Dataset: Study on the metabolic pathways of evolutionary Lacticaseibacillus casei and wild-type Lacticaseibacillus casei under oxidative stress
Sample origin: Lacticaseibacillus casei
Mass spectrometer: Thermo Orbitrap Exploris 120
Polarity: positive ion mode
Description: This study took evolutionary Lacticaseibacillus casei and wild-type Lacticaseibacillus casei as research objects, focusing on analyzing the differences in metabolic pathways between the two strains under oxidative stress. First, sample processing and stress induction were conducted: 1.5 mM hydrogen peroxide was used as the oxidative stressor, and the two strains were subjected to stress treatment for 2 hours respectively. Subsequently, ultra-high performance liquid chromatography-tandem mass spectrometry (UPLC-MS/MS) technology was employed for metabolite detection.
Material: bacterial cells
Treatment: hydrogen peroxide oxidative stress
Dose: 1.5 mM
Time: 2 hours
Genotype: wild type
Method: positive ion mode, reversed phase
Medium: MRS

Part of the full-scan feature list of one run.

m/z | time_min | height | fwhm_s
353.164 | 3.28 | 2.1e6 | 3
673.352 | 3.28 | 1.0e7 | 2
229.118 | 3.28 | 8.4e6 | 2
623.789 | 3.28 | 5.0e6 | 3
418.219 | 3.28 | 4.2e6 | 3
835.436 | 3.28 | 3.8e6 | 3
602.980 | 3.28 | 3.4e6 | 3
399.236 | 3.28 | 3.1e6 | 2
637.324 | 3.28 | 3.1e6 | 3
525.290 | 3.28 | 2.8e6 | 2
667.841 | 3.28 | 2.5e6 | 2
366.208 | 3.29 | 1.4e7 | 2
474.256 | 3.29 | 8.1e6 | 2
874.454 | 3.29 | 6.7e6 | 3
602.646 | 3.29 | 6.5e6 | 2
778.414 | 3.29 | 6.0e6 | 2
550.296 | 3.29 | 3.1e6 | 3
227.139 | 3.29 | 3.1e6 | 2
204.123 | 3.29 | 2.8e6 | 2
472.277 | 3.29 | 2.8e6 | 3
596.341 | 3.29 | 2.7e6 | 2
389.709 | 3.29 | 2.6e6 | 3
776.361 | 3.29 | 1.9e6 | 4
639.328 | 3.29 | 1.5e7 | 2
187.144 | 3.29 | 1.5e7 | 3
440.232 | 3.29 | 1.2e7 | 2
879.459 | 3.29 | 8.2e6 | 3
551.781 | 3.29 | 8.1e6 | 3
191.626 | 3.29 | 3.3e6 | 4
116.071 | 3.29 | 3.0e6 | 6
265.155 | 3.29 | 2.9e6 | 2
553.302 | 3.29 | 2.4e6 | 2
619.289 | 3.29 | 2.1e6 | 3
854.879 | 3.29 | 1.9e6 | 2
345.214 | 3.30 | 6.9e6 | 3
368.703 | 3.30 | 2.1e6 | 2
316.223 | 3.30 | 9.7e6 | 2
669.357 | 3.30 | 8.2e6 | 2
630.328 | 3.30 | 4.4e6 | 3
440.251 | 3.30 | 3.8e6 | 3
549.799 | 3.30 | 3.2e6 | 2
624.337 | 3.30 | 2.5e6 | 2
653.862 | 3.30 | 2.2e6 | 2
475.239 | 3.30 | 2.2e6 | 3
452.214 | 3.30 | 2.1e6 | 3
586.320 | 3.31 | 1.1e7 | 2
553.804 | 3.31 | 8.7e6 | 2
306.671 | 3.31 | 6.3e6 | 2
803.909 | 3.31 | 5.1e6 | 2
685.386 | 3.31 | 4.5e6 | 3
292.692 | 3.31 | 4.4e6 | 2
740.396 | 3.31 | 3.7e6 | 2
453.162 | 3.31 | 3.5e6 | 4
743.358 | 3.31 | 2.5e6 | 2
669.322 | 3.31 | 2.4e6 | 2
367.197 | 3.31 | 8.0e6 | 2
838.884 | 3.31 | 7.9e6 | 2
496.265 | 3.31 | 7.0e6 | 3
412.253 | 3.31 | 6.0e6 | 2
201.147 | 3.31 | 5.6e6 | 4
384.223 | 3.31 | 4.9e6 | 3
450.245 | 3.31 | 4.4e6 | 3
719.850 | 3.31 | 4.3e6 | 2
499.259 | 3.31 | 2.9e6 | 2
352.187 | 3.31 | 2.8e6 | 2
564.298 | 3.31 | 2.7e6 | 2
383.193 | 3.31 | 2.6e6 | 2
391.198 | 3.31 | 2.3e6 | 4
773.389 | 3.31 | 2.3e6 | 2
389.179 | 3.31 | 2.2e6 | 2
415.256 | 3.31 | 2.1e6 | 3
423.230 | 3.31 | 2.0e6 | 2
432.733 | 3.32 | 1.4e7 | 2
295.129 | 3.32 | 1.3e7 | 2
553.285 | 3.32 | 7.9e6 | 2
864.459 | 3.32 | 6.5e6 | 2
588.805 | 3.32 | 4.6e6 | 2
383.229 | 3.32 | 3.3e6 | 2
610.326 | 3.32 | 3.1e6 | 2
401.240 | 3.32 | 3.0e6 | 3
292.129 | 3.32 | 2.8e6 | 2
652.834 | 3.32 | 2.4e6 | 2
330.213 | 3.32 | 2.0e6 | 2
161.107 | 3.32 | 3.6e6 | 2
454.266 | 3.32 | 3.5e6 | 2
427.221 | 3.32 | 2.0e6 | 2
446.261 | 3.32 | 1.9e6 | 4
626.352 | 3.33 | 6.7e6 | 2
449.240 | 3.33 | 5.6e6 | 2
144.081 | 3.33 | 4.6e6 | 2
253.165 | 3.33 | 3.4e6 | 2
742.375 | 3.33 | 1.9e6 | 2
342.190 | 3.33 | 1.2e7 | 2
298.223 | 3.33 | 2.4e6 | 2
319.140 | 3.33 | 2.1e6 | 2
812.417 | 3.33 | 2.1e6 | 3
682.371 | 3.34 | 1.2e7 | 2
318.203 | 3.34 | 1.2e7 | 6
245.186 | 3.34 | 1.1e7 | 2
326.208 | 3.34 | 8.2e6 | 3
